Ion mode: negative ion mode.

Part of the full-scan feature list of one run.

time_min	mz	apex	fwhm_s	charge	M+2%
16.61	692.531	3.4e1	5	-	-
16.61	485.291	2.2e1	3	-	-
16.61	697.486	1.5e1	4	-	-
16.61	135.900	1.2e1	3	-	-
16.61	524.346	1.0e1	4	-	-
16.62	495.322	3.7e1	3	1	-
16.62	713.170	3.4e1	5	-	-
16.62	685.533	1.5e1	5	-	-
16.63	903.671	1.9e1	9	-	-
16.64	485.276	2.7e1	4	-	-
16.64	236.814	1.5e1	5	-	-
16.64	222.838	1.3e1	4	-	-
16.64	123.901	8.1e0	10	-	-
16.65	465.339	2.6e1	6	-	-
16.66	218.822	2.3e1	11	-	-
16.66	220.826	1.0e1	4	-	-
16.66	806.607	9.1e0	3	-	-
16.67	641.445	1.6e1	5	-	-
16.67	135.895	1.5e1	2	-	-
16.68	1001.256	1.2e1	4	-	-
16.68	684.508	2.3e1	4	-	-
16.68	453.330	1.6e1	5	-	-
16.68	655.501	1.1e1	5	-	-
16.68	118.902	1.0e1	5	-	-
16.68	715.196	1.0e1	3	-	-
16.69	182.990	2.2e1	4	-	-
16.70	901.687	3.2e1	6	-	-
16.70	902.679	2.4e1	9	-	-
16.70	713.491	2.3e1	4	-	-
16.70	682.522	1.3e1	8	-	-
16.71	735.155	8.1e0	4	-	-
16.72	806.242	4.9e0	6	-	-
16.73	695.529	2.5e1	5	-	-
16.73	719.566	1.7e1	5	-	-
16.73	198.865	1.5e1	10	-	-
16.74	125.929	1.7e1	4	-	-
16.74	236.825	1.2e1	5	-	-
16.74	118.928	1.1e1	6	-	-
16.75	234.818	3.5e1	9	-	-
16.75	135.893	1.9e1	6	-	-
16.75	764.574	1.3e1	5	-	-
16.75	641.441	9.8e0	4	-	-
16.75	176.849	7.1e0	5	-	-
16.76	467.332	3.4e1	4	-	-
16.76	465.344	2.6e1	4	-	-
16.76	645.518	2.1e1	4	-	-
16.77	639.484	1.2e1	4	-	-
16.78	699.501	1.6e1	4	-	-
16.79	761.498	7.1e0	4	-	-
16.79	572.426	3.4e1	5	-	-
16.79	481.325	2.0e1	6	-	-
16.80	406.267	2.7e1	14	-	-
16.80	681.508	2.0e1	4	-	-
16.81	671.493	1.8e1	5	-	-
16.81	425.111	8.1e0	4	-	-
16.82	645.538	2.0e1	5	-	-
16.82	805.617	2.0e1	4	-	-
16.82	466.338	1.9e1	6	-	-
16.82	114.930	1.3e1	3	-	-
16.82	811.181	5.1e0	4	-	-
16.83	495.321	2.9e1	7	-	-
16.83	790.212	5.1e0	3	-	-
16.85	713.188	3.4e1	4	-	-
16.85	693.523	2.8e1	5	-	-
16.85	264.163	1.2e1	6	-	-
16.85	385.197	8.1e0	4	-	-
16.85	132.905	1.2e1	5	-	-
16.85	491.327	6.1e0	3	-	-
16.86	465.341	4.0e1	5	-	-
16.86	925.224	3.9e1	17	-	-
16.86	218.829	2.8e1	8	-	-
16.86	125.925	1.4e1	5	-	-
16.88	901.672	2.5e1	9	-	-
16.88	263.158	2.2e1	6	-	-
16.89	572.436	3.2e1	3	-	-
16.89	645.518	2.5e1	4	-	-
16.90	132.994	1.4e1	5	-	-
16.90	723.554	9.1e0	6	-	-
16.90	202.852	1.0e1	3	-	-
16.90	145.920	8.1e0	7	-	-
16.90	547.412	6.1e0	4	-	-
16.91	585.374	1.7e1	6	-	-
16.91	118.928	1.2e1	3	-	-
16.91	694.542	1.1e1	3	-	-
16.91	368.972	8.1e0	3	-	-
16.93	236.820	1.8e1	8	-	-
16.94	185.866	6.1e0	6	-	-
16.94	657.448	6.1e0	4	-	-
16.95	692.530	3.4e1	10	-	-
16.95	473.268	7.1e0	5	-	-
16.95	139.937	6.1e0	4	-	-
16.96	481.332	3.2e1	6	-	-
16.96	681.511	2.5e1	7	-	-
16.96	667.515	2.0e1	6	-	-
16.96	236.815	1.3e1	5	-	-
16.97	201.860	2.5e1	5	-	-
16.98	735.454	1.0e1	6	-	-
16.99	679.410	2.1e1	2	-	-
16.99	680.398	1.8e1	5	-	-
16.99	425.108	7.2e0	4	-	-
